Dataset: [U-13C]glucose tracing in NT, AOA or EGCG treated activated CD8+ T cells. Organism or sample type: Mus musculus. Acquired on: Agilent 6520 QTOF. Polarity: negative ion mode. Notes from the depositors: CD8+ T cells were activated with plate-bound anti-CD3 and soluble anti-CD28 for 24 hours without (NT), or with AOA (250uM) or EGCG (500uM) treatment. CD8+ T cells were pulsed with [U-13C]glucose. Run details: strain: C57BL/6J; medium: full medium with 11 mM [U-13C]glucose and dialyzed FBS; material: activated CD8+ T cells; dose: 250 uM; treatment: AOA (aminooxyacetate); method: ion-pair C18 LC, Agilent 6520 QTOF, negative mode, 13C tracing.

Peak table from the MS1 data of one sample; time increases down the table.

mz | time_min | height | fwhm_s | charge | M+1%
305.008 | 3.07 | 1.8e3 | 6 | - | -
399.009 | 3.07 | 1.4e3 | 4 | - | -
255.012 | 3.07 | 1.3e3 | 1 | - | -
250.999 | 3.07 | 2.1e3 | 3 | - | -
328.999 | 3.07 | 1.8e3 | 8 | - | -
271.006 | 3.07 | 1.3e3 | 4 | - | -
463.011 | 3.07 | 1.2e3 | 17 | - | -
263.000 | 3.07 | 1.6e3 | 4 | - | -
159.007 | 3.07 | 1.4e3 | 3 | - | -
337.010 | 3.08 | 2.1e3 | 11 | - | -
333.005 | 3.08 | 1.6e3 | 3 | - | -
395.003 | 3.08 | 1.5e3 | 9 | - | -
457.008 | 3.08 | 1.5e3 | 30 | - | -
220.997 | 3.08 | 1.3e3 | 5 | - | -
367.005 | 3.08 | 1.7e3 | 16 | - | -
295.011 | 3.08 | 1.7e3 | 3 | - | -
294.130 | 3.08 | 1.6e3 | 6 | - | -
283.004 | 3.08 | 1.5e3 | 2 | - | -
246.997 | 3.08 | 1.5e3 | 3 | - | -
244.992 | 3.09 | 3.1e3 | 2 | - | -
267.002 | 3.09 | 1.5e3 | 5 | - | -
159.011 | 3.09 | 1.4e3 | 5 | - | -
289.005 | 3.09 | 2.3e3 | 21 | - | -
401.012 | 3.09 | 1.7e3 | 3 | - | -
431.007 | 3.09 | 1.6e3 | 26 | - | -
331.000 | 3.09 | 1.6e3 | 6 | - | -
377.007 | 3.09 | 1.4e3 | 2 | - | -
365.008 | 3.09 | 1.4e3 | 9 | - | -
427.003 | 3.09 | 1.3e3 | 2 | - | -
186.996 | 3.09 | 1.3e3 | 5 | - | -
465.010 | 3.09 | 1.2e3 | 2 | - | -
351.004 | 3.09 | 2.1e3 | 12 | - | -
287.000 | 3.09 | 1.8e3 | 6 | - | -
292.998 | 3.09 | 1.2e3 | 11 | - | -
279.061 | 3.10 | 3.9e3 | 32 | - | -
301.005 | 3.10 | 1.9e3 | 5 | - | -
383.010 | 3.10 | 1.6e3 | 9 | - | -
236.998 | 3.10 | 1.5e3 | 9 | - | -
213.000 | 3.10 | 1.6e3 | 2 | - | -
413.002 | 3.10 | 1.5e3 | 3 | - | -
469.012 | 3.10 | 1.5e3 | 8 | - | -
241.006 | 3.11 | 3.0e3 | 14 | - | -
371.005 | 3.11 | 1.8e3 | 6 | - | -
101.017 | 3.11 | 1.6e3 | 2 | - | -
467.005 | 3.11 | 1.3e3 | 5 | - | -
255.009 | 3.11 | 1.3e3 | 2 | - | -
238.998 | 3.11 | 1.4e3 | 4 | - | -
292.999 | 3.11 | 1.2e3 | 2 | - | -
327.001 | 3.11 | 1.9e3 | 4 | - | -
300.999 | 3.11 | 1.9e3 | 2 | - | -
317.000 | 3.11 | 1.6e3 | 3 | - | -
264.997 | 3.12 | 2.1e3 | 9 | - | -
303.005 | 3.12 | 1.7e3 | 6 | - | -
433.011 | 3.12 | 1.5e3 | 6 | - | -
399.012 | 3.12 | 1.5e3 | 4 | - | -
333.005 | 3.12 | 1.7e3 | 1 | - | -
242.997 | 3.12 | 1.2e3 | 6 | - | -
223.013 | 3.13 | 1.7e3 | 5 | - | -
299.003 | 3.13 | 1.6e3 | 15 | - | -
377.003 | 3.13 | 1.6e3 | 17 | - | -
481.003 | 3.13 | 1.2e3 | 5 | - | -
305.011 | 3.13 | 1.9e3 | 2 | - | -
385.005 | 3.13 | 1.8e3 | 12 | 1 | 21
371.003 | 3.13 | 1.7e3 | 7 | - | -
407.004 | 3.13 | 1.6e3 | 13 | - | -
285.002 | 3.13 | 1.4e3 | 11 | - | -
242.994 | 3.13 | 1.4e3 | 7 | - | -
429.008 | 3.13 | 1.2e3 | 6 | - | -
295.002 | 3.13 | 1.9e3 | 5 | - | -
271.010 | 3.13 | 1.2e3 | 3 | - | -
349.002 | 3.14 | 1.6e3 | 10 | - | -
383.010 | 3.14 | 1.5e3 | 3 | - | -
207.001 | 3.14 | 1.4e3 | 2 | - | -
301.003 | 3.15 | 2.1e3 | 2 | - | -
335.002 | 3.15 | 2.0e3 | 24 | - | -
218.996 | 3.15 | 1.9e3 | 2 | - | -
365.011 | 3.15 | 1.6e3 | 9 | - | -
117.006 | 3.15 | 1.5e3 | 8 | - | -
256.998 | 3.15 | 2.0e3 | 22 | - | -
247.000 | 3.15 | 1.9e3 | 5 | - | -
369.005 | 3.15 | 1.7e3 | 10 | - | -
281.000 | 3.15 | 1.8e3 | 10 | - | -
246.998 | 3.15 | 1.7e3 | 6 | - | -
234.996 | 3.15 | 1.7e3 | 20 | - | -
451.011 | 3.15 | 1.6e3 | 14 | - | -
228.996 | 3.15 | 1.5e3 | 11 | - | -
283.005 | 3.16 | 1.6e3 | 12 | - | -
403.007 | 3.16 | 1.5e3 | 8 | - | -
421.006 | 3.16 | 1.5e3 | 2 | - | -
427.010 | 3.16 | 1.3e3 | 5 | - | -
443.007 | 3.16 | 1.2e3 | 7 | - | -
278.992 | 3.16 | 1.6e3 | 7 | - | -
523.009 | 3.16 | 1.3e3 | 5 | - | -
305.007 | 3.17 | 2.0e3 | 3 | - | -
265.000 | 3.17 | 1.9e3 | 1 | - | -
381.003 | 3.17 | 1.7e3 | 20 | - | -
397.006 | 3.17 | 1.5e3 | 14 | - | -
493.009 | 3.17 | 1.2e3 | 3 | - | -
330.077 | 3.18 | 2.7e3 | 11 | - | -
236.995 | 3.18 | 1.5e3 | 5 | - | -
186.996 | 3.18 | 1.2e3 | 3 | - | -
267.111 | 3.18 | 1.9e3 | 17 | - | -
431.010 | 3.18 | 1.4e3 | 3 | - | -
351.002 | 3.18 | 2.0e3 | 3 | - | -
395.002 | 3.18 | 1.6e3 | 5 | - | -
151.000 | 3.18 | 1.4e3 | 6 | - | -
292.995 | 3.18 | 1.3e3 | 2 | - | -
467.011 | 3.18 | 1.3e3 | 12 | - | -
445.006 | 3.18 | 1.3e3 | 3 | - | -
238.999 | 3.19 | 1.5e3 | 2 | - | -
236.999 | 3.19 | 1.4e3 | 3 | - | -
329.000 | 3.19 | 1.7e3 | 5 | - | -
231.000 | 3.19 | 1.6e3 | 4 | - | -
449.010 | 3.19 | 1.5e3 | 20 | - | -
294.130 | 3.20 | 2.1e3 | 9 | - | -
377.006 | 3.20 | 1.6e3 | 5 | - | -
415.011 | 3.20 | 1.5e3 | 3 | - | -
491.009 | 3.20 | 1.2e3 | 8 | - | -
369.002 | 3.20 | 1.7e3 | 1 | - | -
159.007 | 3.20 | 1.6e3 | 5 | - | -
315.010 | 3.20 | 1.4e3 | 5 | - | -
489.003 | 3.20 | 1.2e3 | 3 | - | -
276.996 | 3.20 | 3.2e3 | 29 | - | -
192.996 | 3.20 | 1.5e3 | 4 | - | -
278.991 | 3.20 | 1.5e3 | 4 | - | -
360.177 | 3.21 | 4.4e3 | 11 | - | -
194.102 | 3.21 | 3.2e3 | 8 | - | -
253.005 | 3.21 | 1.5e3 | 5 | - | -
311.002 | 3.21 | 1.3e3 | 9 | - | -
273.014 | 3.21 | 2.2e3 | 3 | - | -
463.010 | 3.21 | 1.3e3 | 4 | - | -
345.127 | 3.22 | 3.0e3 | 13 | - | -
180.990 | 3.22 | 1.8e3 | 9 | - | -
335.003 | 3.22 | 1.8e3 | 3 | - | -
117.006 | 3.22 | 1.8e3 | 3 | - | -
443.013 | 3.22 | 1.3e3 | 3 | - | -
295.006 | 3.22 | 1.7e3 | 1 | - | -
413.004 | 3.22 | 1.4e3 | 2 | - | -
329.004 | 3.23 | 1.5e3 | 1 | - | -
449.005 | 3.23 | 1.4e3 | 2 | - | -
429.012 | 3.23 | 1.3e3 | 4 | - | -
395.009 | 3.24 | 1.5e3 | 4 | - | -
515.020 | 3.24 | 1.2e3 | 3 | - | -
114.994 | 3.24 | 1.9e3 | 2 | - | -
224.997 | 3.24 | 1.8e3 | 2 | - | -
223.014 | 3.24 | 1.6e3 | 3 | - | -
284.999 | 3.24 | 1.8e3 | 7 | - | -
335.007 | 3.24 | 1.7e3 | 2 | - | -
461.014 | 3.24 | 1.3e3 | 4 | - | -
455.007 | 3.25 | 1.9e3 | 14 | - | -
230.996 | 3.25 | 1.8e3 | 9 | - | -
353.007 | 3.25 | 1.7e3 | 9 | - | -
303.006 | 3.25 | 1.5e3 | 2 | - | -
127.002 | 3.25 | 1.5e3 | 34 | - | -
489.015 | 3.25 | 1.3e3 | 2 | - | -
218.993 | 3.26 | 2.1e3 | 6 | - | -
223.010 | 3.26 | 2.0e3 | 6 | - | -
328.998 | 3.26 | 1.6e3 | 1 | - | -
471.016 | 3.26 | 1.3e3 | 2 | - | -
162.996 | 3.26 | 2.1e3 | 11 | - | -
237.002 | 3.26 | 1.8e3 | 3 | - | -
242.995 | 3.26 | 1.5e3 | 9 | - | -
133.007 | 3.26 | 1.4e3 | 3 | - | -
551.019 | 3.26 | 1.1e3 | 5 | - | -
301.007 | 3.26 | 2.4e3 | 2 | - | -
253.001 | 3.26 | 1.8e3 | 3 | - | -
433.010 | 3.26 | 1.8e3 | 7 | - | -
411.012 | 3.27 | 1.4e3 | 3 | - | -
467.012 | 3.27 | 1.4e3 | 4 | - | -
305.011 | 3.27 | 2.4e3 | 6 | - | -
333.007 | 3.27 | 2.3e3 | 11 | - | -
425.006 | 3.27 | 1.5e3 | 15 | - | -
519.014 | 3.27 | 1.4e3 | 17 | - | -
276.997 | 3.28 | 4.1e3 | 26 | - | -
330.999 | 3.28 | 2.0e3 | 7 | - | -
201.000 | 3.28 | 1.3e3 | 1 | - | -
185.998 | 3.28 | 1.2e3 | 11 | - | -
197.807 | 3.28 | 2.2e3 | 14 | - | -
303.004 | 3.28 | 1.9e3 | 6 | - | -
411.004 | 3.28 | 1.6e3 | 15 | - | -
175.003 | 3.28 | 1.4e3 | 3 | - | -
507.013 | 3.28 | 1.3e3 | 9 | - | -
339.003 | 3.29 | 2.7e3 | 41 | - | -
387.011 | 3.29 | 2.3e3 | 16 | 1 | 19
180.990 | 3.29 | 2.1e3 | 5 | - | -
211.000 | 3.29 | 1.2e3 | 2 | - | -
549.012 | 3.29 | 1.2e3 | 8 | - | -
283.007 | 3.29 | 2.2e3 | 4 | - | -
251.001 | 3.29 | 1.9e3 | 13 | - | -
431.011 | 3.30 | 1.9e3 | 4 | - | -
371.007 | 3.30 | 1.9e3 | 8 | - | -
315.006 | 3.30 | 1.7e3 | 6 | - | -
278.994 | 3.30 | 1.6e3 | 4 | - | -
499.014 | 3.30 | 1.4e3 | 10 | - | -
311.006 | 3.30 | 1.4e3 | 2 | - | -
273.013 | 3.30 | 2.7e3 | 5 | - | -
213.005 | 3.30 | 2.1e3 | 3 | - | -
331.005 | 3.31 | 2.4e3 | 5 | - | -
213.002 | 3.31 | 2.2e3 | 10 | - | -
489.009 | 3.31 | 1.4e3 | 25 | - | -
317.010 | 3.31 | 1.9e3 | 2 | - | -
381.006 | 3.31 | 1.8e3 | 6 | - | -
255.009 | 3.31 | 1.7e3 | 2 | - | -
117.004 | 3.31 | 2.7e3 | 7 | - | -
281.001 | 3.31 | 1.9e3 | 6 | - | -
159.007 | 3.31 | 1.8e3 | 7 | - | -
399.009 | 3.31 | 1.8e3 | 13 | - | -
175.002 | 3.31 | 1.5e3 | 1 | - | -
467.007 | 3.31 | 1.4e3 | 2 | - | -
501.014 | 3.31 | 1.3e3 | 25 | - | -
523.011 | 3.31 | 1.3e3 | 6 | - | -
199.804 | 3.31 | 1.2e3 | 6 | - | -
224.999 | 3.32 | 2.4e3 | 30 | - | -
361.001 | 3.32 | 2.4e3 | 10 | - | -
231.001 | 3.32 | 2.3e3 | 3 | - | -
299.006 | 3.32 | 2.0e3 | 7 | - | -
441.006 | 3.32 | 1.5e3 | 6 | - | -
351.007 | 3.32 | 2.8e3 | 24 | - | -
433.014 | 3.32 | 2.0e3 | 3 | - | -
292.997 | 3.32 | 1.5e3 | 2 | - | -
264.999 | 3.33 | 2.2e3 | 6 | - | -
285.005 | 3.33 | 2.0e3 | 2 | - | -
195.810 | 3.33 | 1.7e3 | 15 | - | -
445.010 | 3.33 | 1.5e3 | 16 | - | -
505.010 | 3.33 | 1.4e3 | 21 | - | -
210.996 | 3.33 | 1.4e3 | 7 | - | -
491.016 | 3.33 | 1.3e3 | 4 | - | -
233.016 | 3.33 | 1.3e3 | 2 | - | -
519.009 | 3.33 | 1.2e3 | 2 | - | -
358.999 | 3.33 | 2.6e3 | 60 | - | -
329.004 | 3.33 | 2.1e3 | 19 | - | -
271.008 | 3.33 | 2.0e3 | 16 | - | -
207.002 | 3.33 | 1.9e3 | 1 | - | -
295.004 | 3.34 | 2.4e3 | 6 | - | -
218.999 | 3.34 | 2.4e3 | 2 | - | -
220.999 | 3.34 | 2.0e3 | 22 | - | -
433.008 | 3.34 | 1.9e3 | 2 | - | -
315.010 | 3.34 | 1.7e3 | 2 | - | -
473.006 | 3.34 | 1.6e3 | 34 | - | -
475.011 | 3.34 | 1.4e3 | 10 | - | -
335.004 | 3.34 | 2.2e3 | 9 | - | -
313.004 | 3.34 | 1.8e3 | 22 | - | -
531.004 | 3.34 | 1.4e3 | 9 | - | -
357.002 | 3.35 | 2.7e3 | 39 | - | -
411.005 | 3.35 | 1.8e3 | 2 | 1 | 19
483.016 | 3.35 | 1.6e3 | 16 | - | -
393.003 | 3.35 | 1.9e3 | 34 | 1 | 21
463.013 | 3.35 | 1.6e3 | 10 | - | -
321.008 | 3.35 | 2.3e3 | 42 | - | -
365.011 | 3.35 | 2.0e3 | 8 | - | -
236.999 | 3.35 | 2.0e3 | 5 | - | -
363.007 | 3.35 | 1.9e3 | 22 | - | -
477.012 | 3.35 | 1.4e3 | 14 | - | -
491.008 | 3.35 | 1.3e3 | 1 | - | -
273.012 | 3.36 | 2.9e3 | 49 | - | -
373.004 | 3.36 | 2.9e3 | 63 | - | -
391.002 | 3.36 | 2.6e3 | 36 | - | -
228.999 | 3.36 | 2.0e3 | 11 | - | -
421.010 | 3.36 | 1.9e3 | 46 | - | -
268.999 | 3.36 | 3.1e3 | 34 | - | -
319.002 | 3.36 | 2.7e3 | 17 | - | -
218.996 | 3.36 | 2.5e3 | 8 | - | -
191.008 | 3.36 | 2.0e3 | 24 | - | -
207.004 | 3.36 | 1.9e3 | 33 | - | -
461.010 | 3.36 | 1.7e3 | 8 | - | -
264.999 | 3.37 | 2.5e3 | 4 | - | -
469.013 | 3.37 | 2.1e3 | 19 | - | -
389.003 | 3.37 | 2.0e3 | 10 | 1 | 24
142.993 | 3.37 | 1.6e3 | 6 | - | -
509.014 | 3.37 | 1.4e3 | 15 | - | -
115.920 | 3.37 | 1.2e3 | 19 | - | -
209.004 | 3.37 | 4.1e3 | 36 | - | -
355.009 | 3.37 | 3.1e3 | 44 | - | -
487.012 | 3.37 | 1.8e3 | 32 | - | -
379.010 | 3.37 | 1.8e3 | 2 | - | -
479.013 | 3.37 | 1.4e3 | 20 | - | -
580.990 | 3.37 | 1.1e3 | 2 | - | -
144.923 | 3.37 | 2.3e3 | 17 | - | -
401.010 | 3.37 | 2.3e3 | 21 | - | -
247.004 | 3.37 | 2.2e3 | 2 | - | -
445.013 | 3.37 | 1.9e3 | 9 | 1 | 17
407.006 | 3.37 | 1.9e3 | 24 | - | -
443.012 | 3.37 | 1.7e3 | 13 | - | -
200.998 | 3.37 | 1.5e3 | 2 | - | -
92.995 | 3.37 | 1.4e3 | 19 | - | -
497.021 | 3.37 | 1.3e3 | 5 | - | -
259.002 | 3.38 | 4.6e3 | 36 | - | -
309.000 | 3.38 | 3.9e3 | 32 | - | -
341.004 | 3.38 | 3.5e3 | 64 | - | -
180.993 | 3.38 | 3.2e3 | 15 | - | -
373.007 | 3.38 | 3.1e3 | 7 | - | -
307.001 | 3.38 | 2.7e3 | 30 | 1 | 17
305.010 | 3.38 | 2.6e3 | 23 | - | -
192.998 | 3.38 | 2.4e3 | 4 | - | -
409.005 | 3.38 | 2.2e3 | 19 | - | -
383.011 | 3.38 | 2.2e3 | 19 | - | -
213.002 | 3.38 | 2.0e3 | 3 | - | -
116.004 | 3.38 | 1.4e3 | 21 | - | -
148.029 | 3.38 | 1.3e3 | 10 | - | -
241.006 | 3.38 | 4.0e3 | 22 | - | -
289.007 | 3.38 | 2.5e3 | 27 | - | -
325.002 | 3.38 | 2.5e3 | 46 | - | -
395.006 | 3.38 | 1.9e3 | 9 | - | -
353.009 | 3.38 | 1.8e3 | 4 | - | -
347.005 | 3.38 | 1.8e3 | 11 | - | -
255.008 | 3.38 | 1.6e3 | 8 | - | -
202.999 | 3.38 | 1.6e3 | 3 | - | -
281.097 | 3.38 | 1.3e3 | 2 | - | -
399.010 | 3.39 | 2.4e3 | 17 | - | -
437.012 | 3.39 | 2.3e3 | 64 | - | -
159.043 | 3.39 | 2.3e3 | 1 | - | -
168.993 | 3.39 | 2.2e3 | 21 | - | -
275.000 | 3.39 | 2.1e3 | 9 | - | -
365.012 | 3.39 | 2.1e3 | 24 | - | -
315.004 | 3.39 | 2.0e3 | 2 | - | -
481.007 | 3.39 | 1.9e3 | 10 | - | -
463.016 | 3.39 | 1.9e3 | 6 | - | -
489.014 | 3.39 | 1.4e3 | 8 | - | -
205.014 | 3.39 | 1.4e3 | 9 | - | -
339.004 | 3.39 | 2.9e3 | 16 | - | -
367.009 | 3.39 | 2.4e3 | 3 | - | -
361.004 | 3.39 | 2.3e3 | 5 | - | -
345.004 | 3.39 | 2.2e3 | 14 | - | -
251.006 | 3.39 | 2.2e3 | 3 | - | -
238.999 | 3.39 | 2.0e3 | 7 | - | -
191.011 | 3.39 | 2.0e3 | 3 | - | -
311.008 | 3.39 | 1.5e3 | 2 | - | -
132.922 | 3.39 | 1.3e3 | 19 | - | -
543.018 | 3.39 | 1.2e3 | 12 | - | -
569.015 | 3.39 | 1.2e3 | 6 | - | -
296.993 | 3.39 | 3.6e3 | 6 | - | -
319.006 | 3.39 | 2.9e3 | 1 | - | -
295.009 | 3.39 | 2.6e3 | 5 | - | -
369.008 | 3.39 | 2.5e3 | 13 | - | -
423.008 | 3.39 | 2.3e3 | 49 | - | -
192.997 | 3.39 | 2.1e3 | 8 | - | -
303.007 | 3.39 | 2.1e3 | 11 | - | -
403.010 | 3.39 | 1.8e3 | 19 | 1 | 24
505.016 | 3.39 | 1.5e3 | 5 | - | -
217.020 | 3.39 | 1.4e3 | 1 | - | -
511.016 | 3.39 | 1.3e3 | 17 | - | -
331.007 | 3.40 | 2.7e3 | 6 | 1 | 18
285.001 | 3.40 | 2.6e3 | 10 | - | -
431.008 | 3.40 | 2.3e3 | 6 | - | -
223.009 | 3.40 | 2.1e3 | 9 | - | -
303.002 | 3.40 | 2.1e3 | 2 | - | -
415.013 | 3.40 | 2.1e3 | 17 | - | -
283.007 | 3.40 | 2.0e3 | 11 | - | -
385.007 | 3.40 | 2.0e3 | 11 | - | -
397.014 | 3.40 | 1.8e3 | 4 | - | -
429.016 | 3.40 | 1.6e3 | 2 | - | -
175.006 | 3.40 | 1.6e3 | 3 | - | -
233.015 | 3.40 | 1.4e3 | 3 | - | -
267.005 | 3.40 | 2.5e3 | 12 | - | -
170.997 | 3.40 | 2.0e3 | 2 | - | -
447.015 | 3.40 | 1.9e3 | 9 | - | -
465.015 | 3.40 | 1.8e3 | 16 | - | -
479.021 | 3.40 | 1.4e3 | 10 | - | -
188.991 | 3.41 | 1.7e3 | 2 | - | -
283.005 | 3.41 | 1.5e3 | 2 | - | -
563.014 | 3.41 | 1.2e3 | 1 | - | -
509.023 | 3.41 | 1.2e3 | 3 | - | -
291.006 | 3.41 | 4.0e3 | 55 | - | -
461.015 | 3.41 | 1.5e3 | 7 | - | -
151.001 | 3.41 | 1.4e3 | 8 | - | -
162.997 | 3.41 | 3.5e3 | 10 | - | -
405.012 | 3.41 | 2.4e3 | 34 | - | -
333.010 | 3.41 | 2.3e3 | 19 | - | -
379.001 | 3.41 | 2.1e3 | 35 | - | -
347.001 | 3.41 | 2.1e3 | 2 | - | -
238.999 | 3.41 | 1.8e3 | 6 | - | -
481.003 | 3.41 | 1.6e3 | 2 | - | -
265.000 | 3.42 | 2.8e3 | 14 | - | -
234.999 | 3.42 | 2.3e3 | 4 | - | -
229.000 | 3.42 | 2.2e3 | 4 | - | -
263.006 | 3.42 | 2.1e3 | 14 | - | -
164.011 | 3.42 | 1.2e3 | 6 | - | -
301.006 | 3.42 | 2.6e3 | 31 | - | -
327.004 | 3.42 | 2.4e3 | 7 | - | -
101.018 | 3.42 | 2.0e3 | 12 | - | -
449.010 | 3.42 | 2.0e3 | 17 | - | -
293.003 | 3.42 | 1.7e3 | 4 | - | -
139.003 | 3.42 | 1.6e3 | 11 | - | -
519.017 | 3.42 | 1.5e3 | 13 | - | -
515.015 | 3.42 | 1.5e3 | 10 | - | -
475.013 | 3.42 | 1.5e3 | 5 | - | -
417.010 | 3.43 | 2.3e3 | 31 | - | -
213.004 | 3.43 | 2.3e3 | 20 | - | -
371.009 | 3.43 | 2.0e3 | 32 | - | -
439.010 | 3.43 | 1.9e3 | 41 | - | -
263.008 | 3.43 | 1.8e3 | 2 | - | -
561.017 | 3.43 | 1.2e3 | 2 | - | -
89.005 | 3.43 | 3.7e3 | 29 | - | -
159.037 | 3.43 | 2.2e3 | 2 | - | -
281.004 | 3.43 | 2.2e3 | 9 | - | -
459.014 | 3.43 | 1.7e3 | 10 | - | -
517.019 | 3.43 | 1.2e3 | 2 | - | -
251.004 | 3.44 | 2.3e3 | 14 | - | -
479.019 | 3.44 | 1.3e3 | 3 | - | -
457.011 | 3.44 | 1.9e3 | 25 | - | -
